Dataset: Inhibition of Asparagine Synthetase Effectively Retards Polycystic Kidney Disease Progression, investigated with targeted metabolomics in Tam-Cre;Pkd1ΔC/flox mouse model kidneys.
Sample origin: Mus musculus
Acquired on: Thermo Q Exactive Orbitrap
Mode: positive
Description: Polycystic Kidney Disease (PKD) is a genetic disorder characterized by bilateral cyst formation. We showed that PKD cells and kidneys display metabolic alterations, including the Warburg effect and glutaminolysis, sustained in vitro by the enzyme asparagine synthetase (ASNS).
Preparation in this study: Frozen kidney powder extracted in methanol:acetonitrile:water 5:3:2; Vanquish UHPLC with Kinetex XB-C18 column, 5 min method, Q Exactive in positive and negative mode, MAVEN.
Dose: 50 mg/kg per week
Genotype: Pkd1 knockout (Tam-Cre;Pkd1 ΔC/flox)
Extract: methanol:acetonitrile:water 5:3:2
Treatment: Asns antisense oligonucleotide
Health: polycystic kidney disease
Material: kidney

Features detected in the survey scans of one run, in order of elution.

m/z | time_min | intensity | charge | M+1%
106.086 | 0.63 | 5.8e5 | - | -
150.113 | 0.63 | 5.4e5 | - | -
247.165 | 0.63 | 5.1e5 | - | -
185.990 | 0.64 | 1.3e6 | - | -
219.026 | 0.64 | 5.4e5 | - | -
122.081 | 0.64 | 3.6e5 | - | -
185.960 | 0.64 | 1.3e6 | - | -
179.982 | 0.64 | 9.2e5 | - | -
210.134 | 0.64 | 5.6e5 | - | -
511.096 | 0.64 | 4.2e5 | - | -
155.044 | 0.64 | 1.7e5 | - | -
152.032 | 0.64 | 1.5e5 | - | -
331.070 | 0.65 | 1.5e6 | - | -
427.088 | 0.65 | 1.2e6 | - | -
133.061 | 0.65 | 8.5e5 | - | -
489.115 | 0.65 | 8.1e5 | - | -
325.092 | 0.65 | 6.2e5 | - | -
221.019 | 0.65 | 6.1e5 | - | -
289.023 | 0.65 | 5.8e5 | - | -
552.103 | 0.65 | 5.7e5 | - | -
546.126 | 0.65 | 5.4e5 | - | -
414.038 | 0.65 | 4.4e5 | - | -
488.074 | 0.65 | 4.0e5 | - | -
357.082 | 0.65 | 3.7e5 | - | -
539.052 | 0.65 | 3.4e5 | - | -
420.015 | 0.65 | 3.4e5 | - | -
276.155 | 0.65 | 3.3e5 | - | -
347.044 | 0.65 | 2.9e5 | - | -
568.078 | 0.65 | 2.3e5 | - | -
165.976 | 0.65 | 1.9e5 | - | -
185.070 | 0.65 | 1.6e5 | - | -
87.044 | 0.65 | 1.5e5 | - | -
435.989 | 0.65 | 1.5e5 | - | -
323.145 | 0.65 | 1.4e5 | - | -
165.974 | 0.65 | 1.4e5 | - | -
176.103 | 0.65 | 1.2e6 | - | -
367.139 | 0.65 | 1.2e6 | - | -
333.179 | 0.65 | 1.2e6 | - | -
259.059 | 0.65 | 1.2e6 | - | -
523.048 | 0.65 | 1.1e6 | - | -
399.129 | 0.65 | 1.0e6 | - | -
88.039 | 0.65 | 9.5e5 | - | -
267.041 | 0.65 | 8.9e5 | - | -
116.034 | 0.65 | 8.6e5 | - | -
215.070 | 0.65 | 7.7e5 | - | -
517.070 | 0.65 | 7.0e5 | - | -
159.076 | 0.65 | 6.8e5 | - | -
198.053 | 0.65 | 6.8e5 | - | -
655.136 | 0.65 | 6.1e5 | - | -
214.051 | 0.65 | 6.0e5 | - | -
309.088 | 0.65 | 5.5e5 | - | -
456.085 | 0.65 | 5.0e5 | - | -
376.051 | 0.65 | 4.9e5 | - | -
473.166 | 0.65 | 4.7e5 | - | -
392.056 | 0.65 | 4.5e5 | - | -
177.032 | 0.65 | 4.4e5 | - | -
220.968 | 0.65 | 4.4e5 | - | -
160.097 | 0.65 | 4.4e5 | - | -
414.007 | 0.65 | 4.4e5 | - | -
273.018 | 0.65 | 4.2e5 | - | -
482.198 | 0.65 | 3.2e5 | - | -
546.095 | 0.65 | 3.1e5 | - | -
245.061 | 0.65 | 3.0e5 | - | -
131.501 | 0.65 | 2.6e5 | - | -
156.518 | 0.65 | 2.1e5 | - | -
437.044 | 0.65 | 1.9e5 | - | -
524.144 | 0.65 | 1.8e5 | - | -
213.026 | 0.65 | 1.7e5 | - | -
115.087 | 0.65 | 1.6e5 | - | -
425.044 | 0.65 | 1.6e5 | - | -
523.105 | 0.66 | 1.5e6 | - | -
375.189 | 0.66 | 1.2e6 | - | -
273.075 | 0.66 | 1.2e6 | - | -
633.154 | 0.66 | 1.1e6 | - | -
156.042 | 0.66 | 7.0e5 | - | -
129.066 | 0.66 | 5.8e5 | - | -
166.053 | 0.66 | 5.1e5 | - | -
501.066 | 0.66 | 4.8e5 | - | -
383.125 | 0.66 | 4.7e5 | - | -
288.075 | 0.66 | 4.7e5 | - | -
178.071 | 0.66 | 4.5e5 | - | -
266.124 | 0.66 | 3.2e5 | - | -
427.095 | 0.66 | 3.2e5 | - | -
297.082 | 0.66 | 3.0e5 | - | -
420.072 | 0.66 | 2.0e5 | - | -
195.003 | 0.66 | 1.9e5 | - | -
101.096 | 0.66 | 1.8e5 | - | -
100.011 | 0.66 | 1.3e5 | - | -
223.064 | 0.66 | 1.0e5 | - | -
389.180 | 0.66 | 1.5e6 | - | -
146.118 | 0.66 | 1.2e6 | - | -
205.068 | 0.66 | 5.1e5 | - | -
428.176 | 0.66 | 4.6e5 | - | -
87.081 | 0.66 | 3.0e5 | - | -
219.048 | 0.66 | 3.0e5 | - | -
562.155 | 0.66 | 2.4e5 | - | -
175.071 | 0.66 | 1.8e5 | - | -
221.186 | 0.66 | 7.8e5 | - | -
119.086 | 0.66 | 6.9e5 | - | -
173.021 | 0.66 | 4.7e5 | - | -
324.059 | 0.66 | 3.3e5 | - | -
546.203 | 0.66 | 2.5e5 | - | -
365.106 | 0.66 | 1.8e5 | - | -
255.232 | 0.66 | 1.7e5 | - | -
138.055 | 0.67 | 1.1e6 | - | -
542.068 | 0.67 | 1.0e6 | - | -
212.043 | 0.67 | 7.9e5 | - | -
789.131 | 0.67 | 6.9e5 | - | -
73.791 | 0.67 | 5.6e5 | - | -
198.087 | 0.67 | 4.0e5 | - | -
326.108 | 0.67 | 2.7e5 | - | -
259.092 | 0.67 | 2.2e5 | - | -
384.150 | 0.67 | 1.3e5 | - | -
370.052 | 0.67 | 1.4e6 | - | -
605.173 | 0.67 | 5.3e5 | - | -
386.026 | 0.67 | 4.9e5 | - | -
143.082 | 0.67 | 4.9e5 | - | -
141.066 | 0.67 | 3.5e5 | - | -
244.093 | 0.67 | 2.2e5 | - | -
112.051 | 0.67 | 1.6e5 | - | -
655.154 | 0.68 | 1.4e6 | - | -
144.102 | 0.68 | 1.3e6 | - | -
385.129 | 0.68 | 1.3e6 | - | -
349.067 | 0.68 | 7.5e5 | - | -
256.850 | 0.68 | 4.9e5 | - | -
175.108 | 0.68 | 4.6e5 | - | -
738.174 | 0.68 | 3.9e5 | - | -
219.134 | 0.68 | 3.8e5 | - | -
696.118 | 0.68 | 3.8e5 | - | -
226.082 | 0.68 | 3.7e5 | - | -
271.140 | 0.68 | 3.6e5 | - | -
68.129 | 0.68 | 3.6e5 | - | -
177.039 | 0.68 | 2.3e5 | - | -
258.055 | 0.68 | 2.0e5 | - | -
212.103 | 0.68 | 1.7e5 | - | -
168.065 | 0.68 | 1.6e5 | - | -
630.722 | 0.68 | 9.4e4 | - | -
165.055 | 0.68 | 1.5e6 | - | -
309.089 | 0.68 | 1.3e6 | - | -
169.036 | 0.68 | 1.2e6 | - | -
120.081 | 0.68 | 1.2e6 | - | -
115.050 | 0.68 | 1.1e6 | - | -
291.163 | 0.68 | 1.1e6 | - | -
246.091 | 0.68 | 1.1e6 | - | -
112.112 | 0.68 | 1.0e6 | - | -
147.044 | 0.68 | 9.7e5 | - | -
139.050 | 0.68 | 9.7e5 | - | -
282.120 | 0.68 | 9.6e5 | - | -
314.091 | 0.68 | 9.5e5 | - | -
179.048 | 0.68 | 9.3e5 | - | -
241.155 | 0.68 | 9.3e5 | - | -
202.119 | 0.68 | 9.1e5 | - | -
178.134 | 0.68 | 8.8e5 | - | -
245.077 | 0.68 | 8.2e5 | - | -
113.035 | 0.68 | 8.2e5 | - | -
146.605 | 0.68 | 8.0e5 | - | -
308.583 | 0.68 | 8.0e5 | - | -
183.084 | 0.68 | 7.8e5 | - | -
202.180 | 0.68 | 7.7e5 | - | -
298.097 | 0.68 | 7.3e5 | - | -
189.123 | 0.68 | 7.1e5 | - | -
146.165 | 0.68 | 7.0e5 | - | -
251.070 | 0.68 | 6.9e5 | - | -
267.134 | 0.68 | 6.8e5 | - | -
284.099 | 0.68 | 6.7e5 | 1 | 26
656.139 | 0.68 | 6.2e5 | - | -
138.049 | 0.68 | 6.0e5 | - | -
148.043 | 0.68 | 5.8e5 | - | -
305.128 | 0.68 | 5.6e5 | - | -
243.183 | 0.68 | 5.5e5 | - | -
276.144 | 0.68 | 5.5e5 | - | -
433.106 | 0.68 | 5.2e5 | - | -
278.572 | 0.68 | 5.2e5 | - | -
276.158 | 0.68 | 5.1e5 | - | -
133.032 | 0.68 | 5.1e5 | - | -
145.050 | 0.68 | 4.7e5 | - | -
215.016 | 0.68 | 4.6e5 | - | -
101.060 | 0.68 | 4.5e5 | - | -
290.135 | 0.68 | 4.5e5 | - | -
136.062 | 0.68 | 4.5e5 | - | -
203.139 | 0.68 | 4.4e5 | - | -
190.119 | 0.68 | 4.4e5 | - | -
174.124 | 0.68 | 4.1e5 | - | -
247.129 | 0.68 | 4.1e5 | - | -
161.130 | 0.68 | 4.1e5 | - | -
255.134 | 0.68 | 3.8e5 | - | -
300.199 | 0.68 | 3.7e5 | - | -
170.065 | 0.68 | 3.7e5 | - | -
828.256 | 0.68 | 3.7e5 | - | -
233.059 | 0.68 | 3.7e5 | - | -
303.071 | 0.68 | 3.5e5 | - | -
153.066 | 0.68 | 3.5e5 | - | -
369.591 | 0.68 | 3.4e5 | - | -
320.091 | 0.68 | 3.3e5 | - | -
233.150 | 0.68 | 3.3e5 | - | -
174.087 | 0.68 | 3.2e5 | - | -
189.087 | 0.68 | 3.2e5 | - | -
88.022 | 0.68 | 3.1e5 | - | -
177.055 | 0.68 | 3.1e5 | - | -
146.027 | 0.68 | 3.0e5 | - | -
174.149 | 0.68 | 3.0e5 | - | -
187.108 | 0.68 | 2.8e5 | - | -
173.092 | 0.68 | 2.7e5 | - | -
217.118 | 0.68 | 2.6e5 | - | -
338.102 | 0.68 | 2.3e5 | - | -
291.070 | 0.68 | 2.3e5 | - | -
155.045 | 0.68 | 2.2e5 | - | -
144.066 | 0.68 | 2.2e5 | - | -
114.055 | 0.68 | 2.2e5 | - | -
143.034 | 0.68 | 2.2e5 | - | -
152.071 | 0.68 | 1.9e5 | - | -
148.097 | 0.68 | 1.9e5 | - | -
169.061 | 0.68 | 1.9e5 | - | -
565.194 | 0.68 | 1.8e5 | - | -
260.160 | 0.68 | 1.7e5 | - | -
828.088 | 0.68 | 1.6e5 | - | -
246.145 | 0.68 | 1.6e5 | - | -
172.097 | 0.68 | 1.5e5 | - | -
301.151 | 0.68 | 1.4e5 | - | -
156.066 | 0.68 | 1.3e5 | - | -
308.588 | 0.68 | 1.3e5 | - | -
339.070 | 0.68 | 1.2e5 | - | -
170.081 | 0.68 | 1.2e5 | - | -
97.028 | 0.68 | 1.2e5 | - | -
304.150 | 0.68 | 1.0e5 | - | -
142.086 | 0.68 | 9.8e4 | - | -
195.123 | 0.69 | 4.9e5 | - | -
261.058 | 0.69 | 4.9e5 | - | -
261.144 | 0.69 | 4.4e5 | - | -
277.104 | 0.69 | 4.0e5 | - | -
474.069 | 0.69 | 2.8e5 | - | -
231.170 | 0.69 | 2.4e5 | - | -
127.039 | 0.69 | 2.1e5 | - | -
128.071 | 0.69 | 1.7e5 | - | -
334.043 | 0.69 | 1.3e5 | - | -
172.977 | 0.69 | 1.2e6 | - | -
188.071 | 0.69 | 1.1e6 | 1 | 18
217.105 | 0.69 | 9.0e5 | - | -
89.507 | 0.69 | 8.0e5 | - | -
261.131 | 0.69 | 8.0e5 | - | -
182.985 | 0.69 | 6.3e5 | - | -
220.118 | 0.69 | 6.0e5 | - | -
141.959 | 0.69 | 4.5e5 | - | -
260.106 | 0.69 | 4.5e5 | - | -
90.526 | 0.69 | 4.3e5 | - | -
74.096 | 0.69 | 4.2e5 | - | -
239.149 | 0.69 | 3.8e5 | - | -
113.964 | 0.69 | 3.4e5 | - | -
112.018 | 0.69 | 3.2e5 | - | -
100.510 | 0.69 | 3.0e5 | - | -
100.011 | 0.69 | 2.0e5 | - | -
184.986 | 0.69 | 1.7e5 | - | -
127.979 | 0.69 | 1.3e5 | - | -
129.066 | 0.69 | 1.3e5 | - | -
283.263 | 0.69 | 1.2e5 | - | -
124.039 | 0.69 | 1.1e5 | - | -
99.512 | 0.70 | 6.9e5 | - | -
111.020 | 0.70 | 6.7e5 | - | -
110.020 | 0.70 | 6.6e5 | - | -
158.003 | 0.70 | 3.4e5 | - | -
154.990 | 0.70 | 2.9e5 | - | -
193.930 | 0.70 | 2.4e5 | - | -
175.942 | 0.70 | 2.0e5 | - | -
94.045 | 0.70 | 1.4e5 | - | -
140.506 | 0.70 | 1.2e5 | - | -
224.948 | 0.70 | 1.2e5 | - | -
259.107 | 0.70 | 7.3e4 | - | -
249.156 | 0.70 | 7.9e5 | 1 | 9
84.045 | 0.70 | 6.7e5 | - | -
100.076 | 0.70 | 5.5e5 | - | -
234.957 | 0.70 | 1.7e5 | - | -
201.927 | 0.70 | 1.6e5 | - | -
258.101 | 0.70 | 1.6e5 | - | -
211.940 | 0.70 | 1.3e5 | - | -
118.050 | 0.70 | 1.2e5 | - | -
236.957 | 0.70 | 1.2e5 | - | -
223.999 | 0.70 | 6.4e4 | - | -
298.036 | 0.71 | 1.6e5 | - | -
562.155 | 0.71 | 1.4e5 | - | -
275.053 | 0.71 | 1.0e5 | - | -
238.045 | 0.71 | 8.4e4 | - | -
347.025 | 0.71 | 6.8e4 | - | -
222.029 | 0.71 | 5.6e4 | - | -
173.021 | 0.71 | 1.4e6 | 1 | 3
195.003 | 0.71 | 2.9e5 | - | -
371.036 | 0.71 | 2.5e5 | - | -
247.058 | 0.71 | 2.0e5 | - | -
305.157 | 0.71 | 1.7e5 | - | -
169.986 | 0.71 | 1.2e5 | - | -
387.010 | 0.71 | 9.5e4 | - | -
291.907 | 0.71 | 9.1e4 | - | -
187.126 | 0.71 | 6.6e4 | - | -
496.108 | 0.71 | 5.9e4 | - | -
221.121 | 0.71 | 5.4e4 | - | -
325.043 | 0.71 | 5.6e5 | - | -
246.170 | 0.71 | 2.8e5 | - | -
372.545 | 0.71 | 2.4e5 | - | -
155.010 | 0.71 | 7.6e4 | - | -
744.084 | 0.71 | 6.7e4 | - | -
100.989 | 0.71 | 5.9e4 | - | -
113.000 | 0.72 | 4.7e5 | - | -
116.995 | 0.72 | 5.8e4 | - | -
140.011 | 0.72 | 1.2e5 | - | -
351.059 | 0.72 | 5.5e4 | - | -
333.570 | 0.73 | 1.4e5 | - | -
283.175 | 0.74 | 2.0e5 | - | -
130.159 | 0.74 | 1.0e5 | - | -
343.211 | 0.74 | 3.0e5 | - | -
192.032 | 0.75 | 2.5e5 | - | -
131.930 | 0.75 | 1.5e5 | - | -
386.047 | 0.75 | 6.6e4 | - | -
176.952 | 0.75 | 6.4e4 | - | -
137.046 | 0.75 | 1.0e6 | - | -
229.907 | 0.75 | 1.3e5 | - | -
175.090 | 0.75 | 9.3e4 | - | -
148.043 | 0.76 | 8.1e4 | - | -
142.948 | 0.76 | 7.7e4 | - | -
170.961 | 0.76 | 6.4e4 | - | -
205.064 | 0.76 | 5.5e4 | - | -
215.016 | 0.76 | 3.4e5 | 1 | 6
284.134 | 0.76 | 1.2e5 | - | -
149.940 | 0.76 | 1.2e5 | - | -
113.071 | 0.76 | 1.1e5 | - | -
155.043 | 0.76 | 5.6e4 | - | -
172.956 | 0.77 | 9.9e5 | - | -
448.290 | 0.77 | 4.4e5 | 1 | 26
159.028 | 0.77 | 1.3e5 | - | -
236.998 | 0.77 | 8.1e4 | - | -
175.955 | 0.77 | 8.1e4 | - | -
174.953 | 0.77 | 3.2e5 | - | -
174.957 | 0.77 | 2.0e5 | - | -
99.013 | 0.77 | 8.1e4 | - | -
167.013 | 0.77 | 7.9e4 | - | -
203.975 | 0.78 | 5.9e4 | - | -
99.014 | 0.79 | 2.2e5 | - | -
168.983 | 0.79 | 1.3e5 | - | -
110.020 | 0.80 | 1.3e6 | - | -
127.979 | 0.80 | 1.7e5 | - | -
105.520 | 0.80 | 1.6e5 | - | -
134.039 | 0.80 | 8.6e4 | - | -
175.942 | 0.80 | 7.3e4 | - | -
117.102 | 0.80 | 5.4e4 | - | -
88.076 | 0.80 | 1.8e5 | - | -
182.029 | 0.80 | 1.8e5 | - | -
110.522 | 0.80 | 1.4e5 | - | -
261.491 | 0.80 | 1.3e5 | 2 | 34
145.990 | 0.80 | 9.5e4 | - | -
90.526 | 0.80 | 9.6e5 | - | -
136.062 | 0.80 | 1.1e5 | - | -
140.996 | 0.80 | 8.6e4 | - | -
106.086 | 0.80 | 6.1e4 | - | -
111.020 | 0.81 | 1.2e6 | 1 | 2
90.008 | 0.81 | 9.7e4 | - | -
106.520 | 0.81 | 6.5e4 | - | -
182.985 | 0.81 | 8.2e5 | - | -
186.009 | 0.81 | 6.2e4 | - | -
319.955 | 0.81 | 5.2e4 | - | -
113.964 | 0.82 | 6.7e5 | 1 | 3
428.037 | 0.82 | 4.3e5 | 1 | 11
158.998 | 0.82 | 5.3e4 | - | -
162.993 | 0.83 | 5.3e4 | - | -
99.512 | 0.84 | 1.5e6 | - | -
182.985 | 0.84 | 8.2e5 | 1 | 3
144.982 | 0.84 | 1.1e5 | - | -
155.043 | 0.84 | 6.4e4 | - | -
162.967 | 0.84 | 5.7e4 | - | -
159.969 | 0.85 | 3.7e5 | - | -
608.089 | 0.85 | 2.9e5 | 1 | 23
144.957 | 0.85 | 8.5e4 | - | -
110.522 | 0.85 | 8.0e4 | - | -
185.983 | 0.86 | 1.7e5 | - | -
169.036 | 0.86 | 1.6e5 | - | -
309.089 | 0.86 | 1.2e5 | - | -
179.048 | 0.86 | 9.6e4 | - | -
256.103 | 0.86 | 5.8e4 | - | -
150.058 | 0.86 | 3.2e5 | - | -
251.070 | 0.86 | 9.3e4 | - | -
278.572 | 0.86 | 6.0e4 | - | -
83.086 | 0.86 | 5.9e4 | - | -
123.055 | 0.87 | 1.3e6 | 1 | 6
166.053 | 0.87 | 4.4e5 | 1 | 6
148.043 | 0.87 | 2.8e5 | - | -
613.159 | 0.87 | 2.0e5 | 1 | 32
128.951 | 0.87 | 1.1e5 | - | -
169.977 | 0.87 | 9.9e4 | - | -
193.068 | 0.87 | 7.6e4 | - | -
174.034 | 0.87 | 5.8e4 | - | -
153.041 | 0.87 | 1.2e6 | 1 | 5
215.016 | 0.87 | 9.7e5 | 1 | 6
118.086 | 0.87 | 6.7e5 | - | -
666.132 | 0.87 | 6.0e5 | 1 | 25
130.050 | 0.87 | 5.4e5 | - | -
287.980 | 0.87 | 4.1e5 | - | -
242.982 | 0.87 | 3.6e5 | - | -
165.055 | 0.87 | 3.4e5 | - | -
140.987 | 0.87 | 2.8e5 | - | -
233.982 | 0.87 | 2.5e5 | - | -
113.035 | 0.87 | 2.4e5 | - | -
230.982 | 0.87 | 2.4e5 | - | -
325.056 | 0.87 | 2.2e5 | 2 | 25
